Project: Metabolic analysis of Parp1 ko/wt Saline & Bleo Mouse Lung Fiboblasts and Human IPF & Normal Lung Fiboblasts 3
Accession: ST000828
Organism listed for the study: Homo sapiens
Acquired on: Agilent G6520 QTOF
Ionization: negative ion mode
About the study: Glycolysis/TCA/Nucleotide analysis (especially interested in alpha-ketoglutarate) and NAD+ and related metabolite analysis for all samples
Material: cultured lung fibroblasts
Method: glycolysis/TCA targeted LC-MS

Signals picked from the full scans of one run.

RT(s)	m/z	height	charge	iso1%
1241	162.837	5.8e2	-	-
1242	197.806	7.9e2	-	-
1243	503.275	7.3e2	-	-
1243	235.178	5.9e2	-	-
1243	433.294	5.8e2	-	-
1246	208.071	1.1e3	-	-
1246	221.839	5.7e2	-	-
1247	177.037	7.6e2	-	-
1247	661.370	7.0e2	-	-
1247	250.976	7.0e2	-	-
1247	272.883	6.6e2	-	-
1247	417.088	5.7e2	-	-
1247	513.288	5.0e2	-	-
1248	176.045	1.1e3	-	-
1248	257.817	8.6e2	-	-
1248	909.054	6.7e2	-	-
1248	192.957	5.4e2	-	-
1248	884.015	5.3e2	-	-
1249	248.042	8.6e2	-	-
1249	294.992	8.4e2	-	-
1249	255.824	7.0e2	-	-
1249	299.003	6.9e2	-	-
1250	488.287	7.3e2	-	-
1250	192.067	5.3e2	-	-
1251	129.090	6.8e2	-	-
1252	156.944	8.9e2	-	-
1252	241.217	7.9e2	-	-
1253	263.052	7.0e2	-	-
1254	116.970	8.8e2	-	-
1254	305.022	5.6e2	-	-
1254	1007.993	5.2e2	-	-
1254	417.081	5.1e2	-	-
1254	195.808	4.9e2	-	-
1255	470.259	7.7e2	-	-
1255	223.020	5.3e2	-	-
1256	489.278	7.4e2	-	-
1257	121.032	8.1e2	-	-
1257	1063.022	6.9e2	-	-
1259	276.931	5.7e2	-	-
1260	983.998	1.0e3	-	-
1260	171.104	6.7e2	-	-
1261	372.972	5.9e2	-	-
1262	325.017	7.8e2	-	-
1262	197.808	6.3e2	-	-
1263	234.919	1.0e3	-	-
1263	259.922	6.7e2	-	-
1263	274.053	6.6e2	-	-
1264	209.065	6.6e2	-	-
1264	709.939	5.6e2	-	-
1264	939.999	5.5e2	-	-
1265	313.906	5.8e2	-	-
1266	208.071	7.8e2	-	-
1266	1080.009	7.3e2	-	-
1266	212.929	5.6e2	-	-
1266	271.086	5.6e2	-	-
1267	292.888	9.7e2	-	-
1267	208.067	8.2e2	-	-
1267	257.817	7.5e2	-	-
1267	301.010	6.3e2	-	-
1268	311.908	6.4e2	-	-
1269	263.052	8.2e2	-	-
1269	135.893	6.4e2	-	-
1269	176.894	6.3e2	-	-
1269	339.024	5.4e2	-	-
1270	116.027	6.9e2	-	-
1270	196.904	6.4e2	-	-
1271	257.924	9.8e2	-	-
1272	274.050	5.7e2	-	-
1272	192.958	5.3e2	-	-
1273	299.005	6.8e2	-	-
1274	272.884	1.0e3	-	-
1274	160.842	5.9e2	-	-
1275	195.810	5.5e2	-	-
1275	197.805	5.4e2	-	-
1276	294.989	8.6e2	-	-
1276	331.913	6.0e2	-	-
1277	281.245	6.5e2	-	-
1277	219.843	5.8e2	-	-
1277	197.808	5.8e2	-	-
1278	121.034	5.5e2	-	-
1279	325.018	8.3e2	-	-
1279	193.055	7.7e2	-	-
1279	276.929	6.1e2	-	-
1279	982.389	5.0e2	-	-
1280	214.912	6.2e2	-	-
1280	661.367	5.0e2	-	-
1281	257.923	8.4e2	-	-
1281	235.180	5.7e2	-	-
1282	241.217	9.1e2	-	-
1282	259.918	6.4e2	-	-
1282	366.883	5.6e2	-	-
1283	156.945	7.8e2	-	-
1284	263.053	6.7e2	-	-
1284	433.292	5.0e2	-	-
1286	221.842	5.2e2	-	-
1288	1005.968	8.5e2	-	-
1288	186.974	5.2e2	-	-
1290	156.944	8.2e2	-	-
1290	311.910	5.6e2	-	-
1291	270.934	6.3e2	-	-
